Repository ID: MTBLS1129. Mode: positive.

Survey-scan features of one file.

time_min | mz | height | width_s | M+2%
4.11 | 560.175 | 1.3e4 | 2 | -
4.11 | 842.239 | 1.3e4 | 1 | -
4.11 | 668.805 | 1.1e4 | 1 | -
4.11 | 221.135 | 8.1e3 | 2 | -
4.12 | 576.034 | 3.4e4 | 3 | -
4.12 | 569.518 | 3.3e4 | 2 | -
4.12 | 691.638 | 3.2e4 | 2 | -
4.12 | 572.034 | 3.2e4 | 2 | -
4.12 | 682.831 | 3.1e4 | 2 | -
4.12 | 678.823 | 2.8e4 | 2 | -
4.12 | 573.519 | 2.8e4 | 2 | -
4.12 | 579.366 | 2.7e4 | 2 | -
4.12 | 580.856 | 2.3e4 | 3 | -
4.12 | 670.217 | 2.3e4 | 3 | -
4.12 | 569.351 | 2.2e4 | 2 | -
4.12 | 850.756 | 2.1e4 | 2 | -
4.12 | 582.687 | 2.0e4 | 3 | -
4.12 | 575.862 | 1.9e4 | 2 | -
4.12 | 575.186 | 1.8e4 | 3 | -
4.12 | 569.852 | 1.4e4 | 1 | -
4.12 | 679.423 | 1.4e4 | 3 | -
4.12 | 862.011 | 1.4e4 | 2 | -
4.12 | 582.522 | 1.1e4 | 2 | -
4.12 | 855.528 | 1.1e4 | 2 | -
4.12 | 680.017 | 1.0e4 | 1 | -
4.12 | 864.249 | 1.0e4 | 1 | -
4.12 | 576.855 | 3.4e4 | 2 | -
4.12 | 687.628 | 2.9e4 | 2 | -
4.12 | 583.196 | 2.6e4 | 3 | -
4.12 | 692.821 | 2.6e4 | 2 | -
4.12 | 584.025 | 2.1e4 | 2 | -
4.12 | 701.434 | 2.0e4 | 2 | -
4.12 | 861.764 | 1.9e4 | 2 | -
4.12 | 574.179 | 1.8e4 | 2 | -
4.12 | 692.627 | 1.8e4 | 2 | -
4.12 | 590.192 | 1.7e4 | 2 | -
4.12 | 570.351 | 1.7e4 | 2 | -
4.12 | 687.425 | 1.6e4 | 2 | -
4.12 | 696.834 | 1.6e4 | 1 | -
4.12 | 688.028 | 1.5e4 | 2 | -
4.12 | 597.363 | 1.4e4 | 2 | -
4.12 | 567.683 | 1.4e4 | 2 | -
4.12 | 588.521 | 1.2e4 | 2 | -
4.12 | 581.683 | 1.2e4 | 1 | -
4.12 | 864.506 | 1.2e4 | 1 | -
4.12 | 560.344 | 9.3e3 | 3 | -
4.13 | 583.539 | 3.4e4 | 2 | -
4.13 | 871.282 | 3.4e4 | 2 | -
4.13 | 576.690 | 3.0e4 | 2 | -
4.13 | 700.441 | 2.7e4 | 2 | -
4.13 | 696.436 | 2.7e4 | 2 | -
4.13 | 687.831 | 2.2e4 | 2 | -
4.13 | 872.770 | 2.0e4 | 2 | -
4.13 | 585.189 | 1.8e4 | 2 | -
4.13 | 873.021 | 1.8e4 | 2 | -
4.13 | 590.024 | 1.5e4 | 1 | -
4.13 | 604.867 | 1.2e4 | 2 | -
4.13 | 875.514 | 1.2e4 | 1 | -
4.13 | 875.767 | 1.1e4 | 1 | -
4.13 | 591.531 | 3.1e4 | 2 | -
4.13 | 709.249 | 2.8e4 | 3 | -
4.13 | 591.364 | 2.7e4 | 3 | -
4.13 | 595.532 | 2.7e4 | 2 | -
4.13 | 598.699 | 2.6e4 | 2 | -
4.13 | 710.434 | 2.3e4 | 2 | -
4.13 | 588.688 | 2.2e4 | 2 | -
4.13 | 714.043 | 2.2e4 | 2 | -
4.13 | 596.191 | 2.1e4 | 2 | -
4.13 | 597.199 | 2.0e4 | 3 | -
4.13 | 710.237 | 1.8e4 | 2 | -
4.13 | 711.033 | 1.4e4 | 2 | -
4.13 | 706.232 | 1.4e4 | 2 | -
4.13 | 883.526 | 1.4e4 | 2 | -
4.13 | 255.945 | 1.4e4 | 3 | -
4.13 | 591.864 | 1.3e4 | 1 | -
4.13 | 592.692 | 1.2e4 | 2 | -
4.13 | 886.772 | 1.1e4 | 1 | -
4.13 | 221.138 | 9.6e3 | 2 | -
4.13 | 239.966 | 8.3e3 | 9 | -
4.14 | 893.296 | 3.3e4 | 2 | -
4.14 | 718.841 | 3.1e4 | 2 | -
4.14 | 598.869 | 2.7e4 | 2 | -
4.14 | 599.700 | 2.5e4 | 2 | -
4.14 | 718.054 | 2.3e4 | 2 | -
4.14 | 604.700 | 2.2e4 | 2 | -
4.14 | 590.535 | 1.9e4 | 2 | -
4.14 | 603.197 | 1.8e4 | 2 | -
4.14 | 714.246 | 1.8e4 | 3 | -
4.14 | 597.871 | 1.8e4 | 2 | -
4.14 | 714.444 | 1.6e4 | 2 | -
4.14 | 596.027 | 1.5e4 | 2 | -
4.14 | 894.783 | 1.5e4 | 2 | -
4.14 | 895.033 | 1.5e4 | 2 | -
4.14 | 612.036 | 1.4e4 | 2 | -
4.14 | 603.052 | 1.3e4 | 2 | -
4.14 | 619.544 | 1.1e4 | 2 | -
4.14 | 610.208 | 3.5e4 | 2 | -
4.14 | 605.379 | 3.3e4 | 2 | -
4.14 | 601.382 | 3.3e4 | 2 | -
4.14 | 903.059 | 3.1e4 | 2 | 82
